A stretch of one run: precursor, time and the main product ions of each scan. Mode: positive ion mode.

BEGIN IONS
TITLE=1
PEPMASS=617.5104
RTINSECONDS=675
153.0274 392
160.1098 450
175.1555 359
193.0844 392
287.9489 431
329.9734 353
331.9587 385
367.1913 346
393.9713 450
459.1994 385
476.0021 411
540.0013 947
577.4412 653
615.5490 620
615.5770 999
617.5070 777
END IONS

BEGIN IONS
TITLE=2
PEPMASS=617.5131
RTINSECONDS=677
249.1055 234
266.9326 283
289.9419 248
312.0101 310
356.9863 292
393.9687 296
455.9873 243
475.9874 252
477.9877 424
540.0112 637
577.4261 239
577.4690 252
578.4372 411
579.4570 234
614.5628 292
615.5730 234
617.5122 999
END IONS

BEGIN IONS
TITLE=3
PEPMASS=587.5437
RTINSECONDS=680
165.0840 44
191.0798 43
205.1597 57
249.1767 54
253.0801 41
265.1025 50
284.3289 40
303.1171 45
317.0875 54
340.3709 42
471.3351 45
527.3269 42
584.5427 61
585.3859 49
585.4828 69
585.6041 45
587.5474 999
END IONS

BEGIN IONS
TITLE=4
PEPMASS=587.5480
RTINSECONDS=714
145.0788 58
264.1660 48
282.3040 59
311.3008 54
317.1832 52
353.1125 48
487.3936 58
499.2724 51
515.1704 62
527.4526 51
584.5199 60
587.5483 999
END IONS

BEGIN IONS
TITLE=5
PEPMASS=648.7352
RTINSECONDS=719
156.9947 56
174.9908 47
185.0088 48
207.0990 55
236.0958 61
249.1177 61
282.3131 89
587.4234 52
646.7249 188
648.7344 999
END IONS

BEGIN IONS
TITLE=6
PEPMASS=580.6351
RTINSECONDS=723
101.0638 86
156.9855 66
223.0887 59
225.0930 61
259.0540 65
270.3287 61
272.2982 82
282.3167 118
284.3336 68
300.2717 79
300.3265 781
301.2898 75
301.3248 209
312.3519 69
334.1265 59
338.3842 94
339.3789 65
384.3505 65
562.5861 132
578.5627 122
578.6570 999
580.6329 206
END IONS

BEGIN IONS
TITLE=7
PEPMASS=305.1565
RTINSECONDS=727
203.1146 29
229.0598 30
234.0112 29
250.1086 36
303.1255 31
303.2901 29
305.1577 999
END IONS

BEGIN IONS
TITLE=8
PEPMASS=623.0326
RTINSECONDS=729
287.9467 49
289.9420 99
290.9319 51
329.9618 57
331.9528 120
351.9598 74
353.9572 75
373.9644 52
393.9698 197
413.9747 122
415.9714 168
455.9882 247
457.9867 68
475.9942 219
477.9898 395
478.9909 97
540.0054 999
541.0122 125
558.0150 380
620.7048 594
621.4218 47
623.0314 875
END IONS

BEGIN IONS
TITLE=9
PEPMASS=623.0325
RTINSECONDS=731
204.9787 47
287.9475 62
289.9422 47
290.9293 56
331.9548 119
351.9630 75
353.9572 58
371.9656 47
393.9674 187
413.9779 128
415.9697 112
416.9655 39
455.9881 201
457.9806 83
475.9939 215
477.9886 406
478.9856 44
540.0040 999
541.0127 103
558.0173 278
620.7054 387
623.0297 967
END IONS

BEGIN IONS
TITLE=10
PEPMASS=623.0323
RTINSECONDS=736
216.9252 50
269.9380 42
289.9509 69
309.9515 46
329.9596 58
331.9585 113
351.9651 74
352.9446 50
393.9685 262
395.9597 51
413.9779 172
415.9726 195
455.9828 165
457.9818 69
475.9954 224
477.9909 484
478.9882 59
540.0070 999
541.0091 113
558.0198 306
620.7035 69
623.0341 916
END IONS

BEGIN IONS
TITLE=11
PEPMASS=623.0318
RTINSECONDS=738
226.9529 52
287.9476 68
289.9425 67
329.9596 71
331.9536 87
351.9609 73
353.9552 59
373.9618 47
393.9710 241
395.9612 47
411.9788 48
413.9768 129
415.9728 134
455.9898 170
457.9822 67
475.9964 256
477.9883 322
478.9803 59
540.0063 999
541.0109 131
558.0136 274
623.0326 996
END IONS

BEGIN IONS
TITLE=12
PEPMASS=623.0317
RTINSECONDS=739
204.9784 53
287.9483 56
289.9423 66
311.9471 47
329.9565 71
331.9556 121
351.9576 102
353.9579 50
373.9669 53
393.9693 229
413.9788 145
415.9715 126
455.9882 213
457.9849 48
475.9921 201
477.9906 366
478.9843 55
540.0063 936
541.0079 81
558.0196 337
559.0196 49
623.0316 999
END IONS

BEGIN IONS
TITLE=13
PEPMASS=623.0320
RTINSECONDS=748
287.9477 44
289.9442 85
290.9280 48
329.9569 44
331.9536 135
349.9658 45
351.9601 90
353.9563 55
373.9645 43
393.9704 263
413.9772 133
415.9721 154
455.9881 198
457.9843 80
475.9925 244
477.9906 389
478.9897 57
540.0054 999
541.0085 127
558.0176 358
559.0222 45
623.0305 909
END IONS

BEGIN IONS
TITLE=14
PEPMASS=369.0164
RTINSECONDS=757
113.9635 581
117.0714 595
124.0903 999
133.9729 719
135.1196 534
177.9810 540
183.0175 506
199.9681 671
202.9814 520
212.9108 520
226.8956 554
235.8938 493
238.9126 534
282.8829 725
306.3173 534
310.8476 602
312.9649 527
320.9100 773
324.3300 500
324.9001 616
328.0114 595
353.9571 547
END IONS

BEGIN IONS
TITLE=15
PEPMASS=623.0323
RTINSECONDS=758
269.9362 42
287.9482 44
289.9431 68
291.9388 46
331.9541 125
333.9502 42
351.9598 79
353.9548 50
393.9703 216
395.9663 42
413.9765 139
415.9711 135
455.9872 200
457.9843 70
475.9938 223
477.9901 390
478.9878 45
540.0059 999
541.0085 122
558.0173 376
559.0195 47
623.0327 977
END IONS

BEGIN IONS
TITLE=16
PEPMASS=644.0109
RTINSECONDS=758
125.9912 68
194.9524 68
216.8593 56
250.9384 55
280.9873 52
322.3832 54
425.8257 63
428.7114 51
437.7957 63
518.0187 51
518.1709 60
533.7600 58
562.0105 61
570.4018 58
582.0115 65
602.0148 463
602.9713 61
603.0281 131
619.9827 62
622.0414 91
639.9696 53
644.0123 999
END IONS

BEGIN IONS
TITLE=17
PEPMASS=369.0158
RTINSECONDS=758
120.9738 513
124.0875 574
192.9260 493
222.9422 594
241.9406 580
248.8912 574
250.9391 999
255.8740 506
266.0577 614
266.9031 823
271.8376 594
288.8864 574
296.9907 641
309.1065 493
322.8427 547
355.9521 675
END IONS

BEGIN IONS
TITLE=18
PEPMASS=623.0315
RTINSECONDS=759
269.9373 43
287.9486 49
289.9430 71
290.9279 42
291.9385 53
331.9541 128
351.9590 83
353.9567 54
373.9649 43
393.9700 247
395.9653 43
413.9780 167
415.9725 117
455.9864 199
457.9825 68
475.9940 241
477.9889 395
478.9890 46
540.0059 999
541.0097 100
558.0173 324
623.0313 882
END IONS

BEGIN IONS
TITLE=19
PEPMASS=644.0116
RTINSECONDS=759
186.9667 36
242.1005 39
250.9386 77
252.9439 47
372.8817 60
406.8687 46
417.8430 47
455.9990 58
485.0508 38
485.2107 56
518.0119 89
539.9938 41
582.0207 47
601.9619 47
602.0214 367
603.0245 77
622.0262 155
623.0231 67
637.9728 46
639.9720 37
641.0116 40
644.0120 999
END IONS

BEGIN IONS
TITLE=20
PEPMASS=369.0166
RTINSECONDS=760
123.1325 513
124.0903 584
151.9912 525
157.0036 551
225.0609 454
247.9354 999
270.9781 804
286.9156 636
299.0143 467
300.9891 480
318.1251 422
331.9558 623
339.2215 597
355.9608 726
357.2266 571
359.2381 623
END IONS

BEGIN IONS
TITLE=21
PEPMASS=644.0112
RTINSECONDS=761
247.9878 49
250.9385 87
268.9534 50
274.9283 89
325.9158 52
329.9582 52
391.9872 70
410.8062 52
455.9817 76
517.9896 71
540.0198 135
561.9903 90
562.0318 65
582.0199 72
602.0266 611
619.9674 55
621.8026 51
621.9943 52
622.0362 67
637.9870 73
640.0002 80
644.0171 999
END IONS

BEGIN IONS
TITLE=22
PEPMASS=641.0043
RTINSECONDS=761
250.9417 59
251.0514 75
266.9168 52
316.9426 80
375.7927 52
475.1740 53
521.8738 65
521.9222 53
539.9715 55
540.0247 67
545.3109 65
555.9863 62
562.0109 60
563.8599 57
582.0169 103
601.9420 54
602.0203 999
603.0088 93
603.0399 80
617.9646 56
622.0250 180
641.0033 285
END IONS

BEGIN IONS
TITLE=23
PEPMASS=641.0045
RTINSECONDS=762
236.9700 43
250.9410 49
268.9262 57
328.0112 47
373.9731 42
386.9342 48
393.9930 56
440.8173 49
455.9982 57
458.0027 50
478.9797 44
482.7614 40
536.3079 59
540.0113 100
582.0293 51
602.0243 999
602.9789 56
603.0339 126
604.0301 88
622.0313 188
623.0386 48
641.0093 260
END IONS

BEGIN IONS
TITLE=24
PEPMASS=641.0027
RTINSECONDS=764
122.0016 30
206.9660 34
250.9451 37
297.9943 29
407.2917 27
455.9919 31
508.2703 26
540.0052 43
542.9156 28
561.6805 28
580.7779 30
582.0073 64
586.7858 26
588.1663 28
601.9025 41
601.9406 32
602.0233 999
602.8109 27
603.0286 119
621.9505 42
622.0347 65
641.0043 136
END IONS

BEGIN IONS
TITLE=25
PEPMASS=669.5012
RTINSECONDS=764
125.9806 37
435.9824 32
451.1659 30
482.2722 31
505.7057 29
539.9736 57
540.0108 142
558.5444 33
579.7780 30
582.0048 48
588.6843 35
602.0253 381
603.0249 35
603.0461 44
622.0308 999
623.0408 166
624.0276 50
633.0223 40
641.0068 48
641.5282 29
648.9853 53
659.9855 59
END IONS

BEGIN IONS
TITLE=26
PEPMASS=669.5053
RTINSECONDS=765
266.9134 42
284.9163 40
343.1769 45
457.9138 39
477.9898 64
522.2921 56
540.0025 145
554.8251 52
562.0083 56
602.0272 333
603.0250 120
603.6949 42
612.1158 43
621.9262 63
622.0338 999
623.0276 315
624.0323 62
628.9758 40
641.5059 76
648.9792 91
650.0056 47
665.1005 45
END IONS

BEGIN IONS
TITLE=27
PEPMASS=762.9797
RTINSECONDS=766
393.9713 95
457.9854 86
475.9960 122
540.0029 325
581.9969 87
602.0263 498
622.0236 337
675.9628 147
677.9562 504
678.9749 217
693.9489 126
693.9952 129
695.6934 87
695.9773 999
696.9863 187
705.9759 327
706.9756 90
719.9760 117
721.9556 562
722.9799 136
739.9647 596
740.9720 122
END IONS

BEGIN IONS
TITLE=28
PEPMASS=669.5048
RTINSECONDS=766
230.8898 64
266.9109 31
268.9514 39
289.9452 28
372.9529 26
413.8567 28
477.9868 28
539.9563 28
540.0026 199
541.0159 27
553.8665 29
581.9894 41
598.2875 28
602.0245 324
603.0318 67
622.0344 999
623.0410 106
624.0392 39
628.9973 34
638.9227 37
639.4959 48
648.9900 27
END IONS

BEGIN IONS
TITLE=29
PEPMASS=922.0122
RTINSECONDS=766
178.9792 35
259.0122 35
280.8908 40
282.8786 36
301.1389 111
352.1746 42
456.9905 36
514.2623 35
570.5301 38
574.8349 36
622.0280 242
628.1315 36
674.2944 41
705.9801 76
710.9102 44
714.9201 43
731.8209 36
731.8815 41
733.6646 37
789.9865 45
818.6464 49
922.0170 999
END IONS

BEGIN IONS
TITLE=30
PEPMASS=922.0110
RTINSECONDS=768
159.0435 52
230.8943 36
257.0833 43
288.8895 44
300.1641 38
301.1493 81
303.2285 42
421.8987 39
475.9997 51
518.3832 37
539.8944 45
549.3625 51
622.0311 183
624.7880 48
668.7164 38
670.7651 44
710.0304 62
713.9478 48
713.9858 38
748.6569 36
749.5408 43
922.0129 999
END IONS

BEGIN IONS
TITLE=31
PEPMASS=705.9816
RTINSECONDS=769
150.9397 66
215.1096 59
228.9569 68
336.9597 68
381.8749 57
384.9068 64
386.8126 67
499.9875 87
505.9052 57
596.7360 73
602.0239 391
603.0099 73
622.0292 288
642.7093 52
644.0083 999
645.0137 156
659.6698 52
663.8679 56
677.9863 79
685.9292 54
685.9706 83
705.9858 765
END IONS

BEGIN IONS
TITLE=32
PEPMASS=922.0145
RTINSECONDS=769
187.0036 44
202.9705 55
238.9507 39
266.9112 48
274.9006 42
301.1426 66
319.1591 52
338.8811 41
362.9788 46
484.7282 42
500.6573 52
542.7697 39
602.0333 43
608.2526 40
622.0309 296
678.9321 39
705.9730 42
706.9912 55
818.1937 56
922.0148 999
END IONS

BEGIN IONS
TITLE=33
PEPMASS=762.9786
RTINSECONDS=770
140.0698 159
455.9851 153
540.0037 213
582.0243 136
602.0251 534
603.0325 199
622.0323 351
675.9587 103
677.9636 837
678.9825 133
693.9606 124
695.9766 999
696.9775 241
705.9507 109
706.0001 215
711.9642 117
720.9507 162
721.9516 558
722.9583 204
738.9685 107
739.9653 699
740.9608 173
END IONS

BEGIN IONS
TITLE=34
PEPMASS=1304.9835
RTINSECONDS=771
318.1042 49
506.7973 52
622.0352 411
623.0212 93
631.3545 62
681.9535 59
683.9402 153
685.9606 77
701.9569 999
702.9761 129
703.9598 438
704.9507 87
705.9887 88
711.9797 65
713.9677 50
767.4728 67
837.5087 48
913.8484 56
941.5286 59
980.5212 51
1091.1984 90
1304.9666 189
END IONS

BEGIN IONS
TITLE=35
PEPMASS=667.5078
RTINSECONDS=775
227.0807 27
335.1720 26
369.7845 30
393.9827 41
456.0015 38
475.9831 30
518.0279 31
519.6560 33
527.1966 25
540.0064 75
542.0046 33
561.9985 27
582.0414 34
583.0157 36
601.9672 26
602.0186 345
622.0273 999
623.0392 174
628.9911 36
641.0010 80
648.9849 26
649.5128 27
END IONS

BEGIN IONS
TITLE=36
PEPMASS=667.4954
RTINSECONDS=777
184.9577 41
337.2175 44
353.9560 41
359.0255 41
429.8477 49
457.9673 50
477.9815 50
512.4538 39
520.0073 49
540.0046 159
601.9618 76
602.0212 354
603.0331 86
603.9725 40
621.9529 60
622.0267 999
622.9891 41
623.0327 175
624.0265 49
641.0119 105
648.9865 58
649.4847 42
END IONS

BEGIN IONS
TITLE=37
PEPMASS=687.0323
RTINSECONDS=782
413.9736 50
477.9860 122
520.0024 76
540.0103 539
562.0291 48
582.0016 122
602.0204 999
603.0141 85
621.9919 50
622.0344 93
623.0311 87
628.9691 85
639.0015 79
644.0107 183
647.0022 47
648.0037 144
648.4895 85
648.9838 393
649.4915 205
649.9897 75
651.9558 63
673.9500 47
END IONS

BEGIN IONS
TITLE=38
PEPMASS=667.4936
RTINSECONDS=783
183.9562 27
349.1429 27
349.9574 31
354.9265 33
415.9743 29
455.9958 54
468.4727 33
475.9872 44
477.9551 37
477.9874 32
499.9966 36
520.0079 68
539.9988 111
541.0383 30
553.1765 30
558.0145 61
602.0204 247
603.0301 50
621.9506 37
622.0273 999
623.0317 184
660.0079 28
END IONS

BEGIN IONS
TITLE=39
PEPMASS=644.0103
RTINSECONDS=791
187.9494 76
246.9818 65
255.0656 45
343.0524 52
350.9511 64
382.8648 58
416.0066 46
435.9669 63
458.0499 51
518.0019 74
537.9498 51
540.0166 69
562.0063 131
582.0112 128
602.0209 941
603.0254 146
622.0076 46
635.9930 49
637.9707 75
639.9648 77
641.4865 59
644.0118 999
END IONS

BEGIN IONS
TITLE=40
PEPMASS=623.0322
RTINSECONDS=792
125.9923 43
269.9373 45
287.9470 48
289.9425 70
291.9390 42
331.9519 120
333.9489 46
351.9578 93
353.9546 49
393.9696 235
413.9756 173
415.9709 135
455.9856 204
457.9819 70
475.9923 232
477.9880 416
478.9880 50
540.0051 999
541.0071 127
558.0151 341
559.0194 44
623.0316 915
END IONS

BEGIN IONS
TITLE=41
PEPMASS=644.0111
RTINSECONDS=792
201.9603 84
207.9565 66
254.9162 71
287.9243 66
311.0009 89
393.9700 128
457.9854 78
501.9848 69
518.0120 133
538.0064 78
542.0116 77
562.0304 114
582.0299 108
583.0173 99
601.9689 82
602.0237 917
603.0281 216
622.0221 146
639.9822 83
640.9988 125
641.9960 70
644.0054 999
END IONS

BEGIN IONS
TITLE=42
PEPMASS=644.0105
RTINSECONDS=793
110.0772 50
204.9696 70
212.9173 62
289.9775 48
310.0112 46
332.9387 72
371.9803 47
466.0926 45
538.0075 125
539.0139 47
539.9548 46
540.0038 63
582.0306 115
597.9556 47
602.0264 824
603.0241 157
604.0364 71
622.0266 46
639.9714 54
641.0020 52
641.4772 62
644.0151 999
END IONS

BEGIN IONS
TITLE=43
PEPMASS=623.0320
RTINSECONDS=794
269.9380 38
287.9488 44
289.9435 61
291.9398 45
331.9553 82
333.9509 36
351.9588 71
353.9552 41
393.9704 184
395.9666 41
413.9762 128
415.9727 123
455.9895 186
457.9842 50
475.9938 197
477.9902 347
478.9900 39
540.0063 941
541.0093 103
558.0175 329
559.0208 46
623.0319 999
END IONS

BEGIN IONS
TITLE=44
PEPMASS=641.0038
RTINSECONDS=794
247.9085 44
283.8852 41
288.9351 42
405.9050 38
416.9861 41
455.9870 36
517.9960 44
538.0133 73
542.0084 42
555.7869 38
582.0157 44
597.9277 44
602.0273 999
603.0261 87
604.0106 40
622.0502 84
640.9968 88
END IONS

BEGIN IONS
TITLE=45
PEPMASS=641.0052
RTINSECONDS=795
284.8896 34
310.9778 28
370.9771 33
381.9854 27
414.9607 28
455.9905 47
468.9237 34
475.9811 35
517.9915 31
538.0208 52
562.0305 26
582.0118 56
602.0226 999
603.0118 123
605.0183 29
640.9962 160
END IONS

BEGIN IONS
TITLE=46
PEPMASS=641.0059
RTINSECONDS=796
99.9876 37
125.9900 70
251.9925 40
274.9186 37
276.1002 43
290.0152 48
373.9606 33
456.0047 39
467.8620 36
524.7092 36
538.0197 43
539.9948 90
561.9992 37
582.0123 156
601.9084 39
602.0219 999
603.0261 224
617.9786 37
619.9557 44
631.0133 33
637.9647 53
641.0036 153
END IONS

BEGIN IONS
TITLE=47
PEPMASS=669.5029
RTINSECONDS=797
132.1212 79
193.0771 43
219.0259 42
325.1090 52
332.9370 49
339.1657 46
353.0873 49
430.9525 45
477.9917 49
519.9919 62
540.0068 100
582.0106 47
602.0242 281
603.0240 68
622.0286 999
622.9328 72
623.0311 211
649.0218 49
649.4882 68
END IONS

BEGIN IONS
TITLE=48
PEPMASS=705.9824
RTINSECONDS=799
233.0579 31
248.0313 37
354.9986 30
455.9836 32
582.0187 87
582.9353 50
591.0705 31
602.0186 325
603.0258 74
605.0275 25
618.9681 25
622.0308 78
644.0130 999
645.0140 46
657.9858 50
665.9854 65
666.9998 25
685.9673 43
686.8939 28
705.9897 270
END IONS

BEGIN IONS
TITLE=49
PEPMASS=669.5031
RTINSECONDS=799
405.8764 43
428.9902 48
475.9927 84
482.9747 44
540.0049 100
558.0209 58
582.0139 73
602.0201 313
603.0062 75
622.0317 999
623.0371 306
639.9771 44
641.0183 48
648.4730 60
END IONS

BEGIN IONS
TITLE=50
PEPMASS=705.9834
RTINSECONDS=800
123.9982 41
127.0056 56
134.9648 60
179.0223 47
215.0573 46
233.0736 44
289.9593 48
473.9373 52
538.0039 46
540.0048 44
582.0184 137
602.0273 617
622.0318 47
644.0096 999
645.0162 134
657.9823 64
677.9714 56
685.9155 47
685.9887 114
686.9929 43
691.0051 65
705.9776 690
END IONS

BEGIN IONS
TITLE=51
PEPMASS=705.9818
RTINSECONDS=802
186.0209 49
192.0645 50
401.8528 52
415.1581 49
455.9870 56
540.0136 94
548.9632 57
582.0246 90
602.0261 471
603.0331 129
622.0353 68
623.0342 60
623.9684 61
643.9438 52
644.0078 999
644.9907 56
645.0335 132
645.9527 53
646.0018 73
677.9821 63
685.9759 143
705.9730 487
END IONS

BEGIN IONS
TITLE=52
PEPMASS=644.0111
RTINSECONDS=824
175.0348 42
288.9265 49
317.9759 40
372.9352 35
373.3407 37
376.9283 35
455.9882 67
475.9805 35
518.0079 90
540.0021 80
541.9752 51
562.0103 52
582.0236 62
602.0236 734
603.0196 74
604.0245 47
622.0359 39
637.9608 48
638.0016 39
639.9788 90
641.0095 59
644.0142 999
END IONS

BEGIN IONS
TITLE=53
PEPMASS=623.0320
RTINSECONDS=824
269.9373 38
287.9472 39
289.9428 71
290.9270 38
331.9535 106
333.9499 41
351.9591 69
353.9570 46
373.9633 40
393.9703 214
413.9764 141
415.9728 142
455.9876 191
457.9836 57
475.9938 224
477.9883 394
478.9902 42
540.0060 973
541.0088 102
558.0164 347
559.0208 45
623.0322 999
END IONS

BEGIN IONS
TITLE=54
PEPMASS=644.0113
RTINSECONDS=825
120.9938 67
183.9445 65
184.9646 59
311.9519 85
331.9492 72
371.9608 55
393.9765 89
424.8999 57
435.9765 112
455.9767 64
499.9832 55
518.0037 127
562.0051 99
582.0116 135
602.0259 900
603.0317 178
604.0267 65
619.9788 55
637.9810 58
639.9592 54
639.9948 71
644.0123 999
END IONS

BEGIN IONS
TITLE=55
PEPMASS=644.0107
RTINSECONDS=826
145.0203 51
191.9550 54
211.9754 53
248.9725 59
268.9940 53
371.9733 51
393.9696 78
436.0004 50
502.9580 53
517.9993 180
538.0281 55
540.0104 159
562.0053 91
563.0049 57
582.0074 71
582.0436 90
583.0115 85
602.0275 718
603.0265 168
619.9326 56
637.9773 112
644.0114 999
END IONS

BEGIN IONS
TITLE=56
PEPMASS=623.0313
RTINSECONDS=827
269.9366 38
287.9483 38
289.9424 54
291.9386 35
331.9541 97
333.9494 35
351.9606 75
353.9544 40
393.9699 195
395.9677 38
413.9756 133
415.9722 126
455.9870 179
457.9809 48
475.9927 204
477.9889 372
478.9891 43
540.0065 937
541.0079 103
558.0172 321
559.0208 38
623.0323 999
END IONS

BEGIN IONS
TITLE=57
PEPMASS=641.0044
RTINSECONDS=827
183.9568 36
272.9955 33
300.9980 29
310.0230 33
477.9899 33
518.0048 48
540.0089 92
582.0270 138
598.2887 38
601.9522 30
602.0229 999
603.0341 126
641.0011 217
END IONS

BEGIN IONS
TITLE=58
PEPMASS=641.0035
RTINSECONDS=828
209.9846 26
245.0005 26
262.8970 30
327.0014 25
379.9677 25
466.9323 41
476.9724 33
477.9882 44
518.0092 63
540.0112 111
541.9892 48
561.9698 27
582.0103 72
585.1890 26
602.0239 999
603.0237 207
637.9839 65
640.9999 171
END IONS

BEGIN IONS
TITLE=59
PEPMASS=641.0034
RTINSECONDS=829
319.9966 33
330.9615 34
351.9832 39
455.9768 58
503.1291 36
510.8640 36
517.9891 64
535.5830 34
539.9921 86
540.0222 84
582.0219 41
602.0145 999
603.0285 104
604.0429 89
637.9913 36
641.0059 158
END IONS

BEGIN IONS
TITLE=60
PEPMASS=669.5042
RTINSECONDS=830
136.9361 35
248.9955 59
392.9873 46
478.0076 40
540.0045 126
582.0298 43
602.0338 246
622.0262 999
623.0259 51
624.0358 58
627.9769 39
640.9500 35
641.0046 55
641.4992 55
641.9985 38
649.5040 54
END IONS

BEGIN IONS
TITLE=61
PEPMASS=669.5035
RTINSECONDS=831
378.8872 53
478.0004 69
540.0059 80
582.0059 56
582.0421 134
602.0248 253
603.0283 92
604.0402 44
621.9714 118
622.0286 999
622.1456 48
622.9836 56
623.0253 66
624.0281 59
638.9885 86
639.4814 44
648.9940 46
END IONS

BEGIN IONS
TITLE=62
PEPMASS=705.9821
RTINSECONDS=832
209.0590 38
221.0111 48
296.9373 38
416.2364 55
425.7863 41
462.8781 43
517.9775 43
582.0143 93
602.0237 587
603.0202 111
617.9825 61
622.0173 47
622.0516 74
623.8068 43
639.9574 41
644.0131 999
645.0118 136
645.9975 82
657.9874 38
680.9919 55
685.9789 120
705.9884 551
END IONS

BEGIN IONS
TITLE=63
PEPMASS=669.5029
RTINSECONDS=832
203.9567 32
287.0152 39
290.9943 42
373.9640 34
477.9944 36
519.9914 63
538.0145 50
540.0037 63
580.3434 33
602.0279 174
622.0286 999
623.0343 182
623.0919 49
640.9730 38
641.0189 47
641.5028 35
END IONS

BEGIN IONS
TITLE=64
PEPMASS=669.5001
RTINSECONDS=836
125.9917 49
247.9346 44
250.9840 47
271.9221 48
292.9334 55
326.9503 39
331.2308 49
477.9828 45
518.0141 72
520.0107 78
540.0047 113
541.0084 40
585.1663 39
602.0200 267
603.0137 45
622.0316 999
623.0262 75
628.9915 64
641.5538 57
657.5016 40
657.9897 53
659.9842 47
END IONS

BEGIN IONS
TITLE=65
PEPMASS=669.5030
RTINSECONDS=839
226.9817 43
353.9511 50
393.9717 49
395.9658 45
522.1587 55
540.0023 200
541.0067 42
558.0161 63
602.0060 166
602.0495 83
622.0309 999
648.9858 51
END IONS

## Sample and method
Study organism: Trachymyrmex septentrionalis
Mass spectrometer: maXis
Study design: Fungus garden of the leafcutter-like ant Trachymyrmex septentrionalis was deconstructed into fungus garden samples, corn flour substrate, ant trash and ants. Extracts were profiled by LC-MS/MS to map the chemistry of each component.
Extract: dichloromethane:methanol 2:1
Method: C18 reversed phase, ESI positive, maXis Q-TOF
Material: corn flour
Dataset: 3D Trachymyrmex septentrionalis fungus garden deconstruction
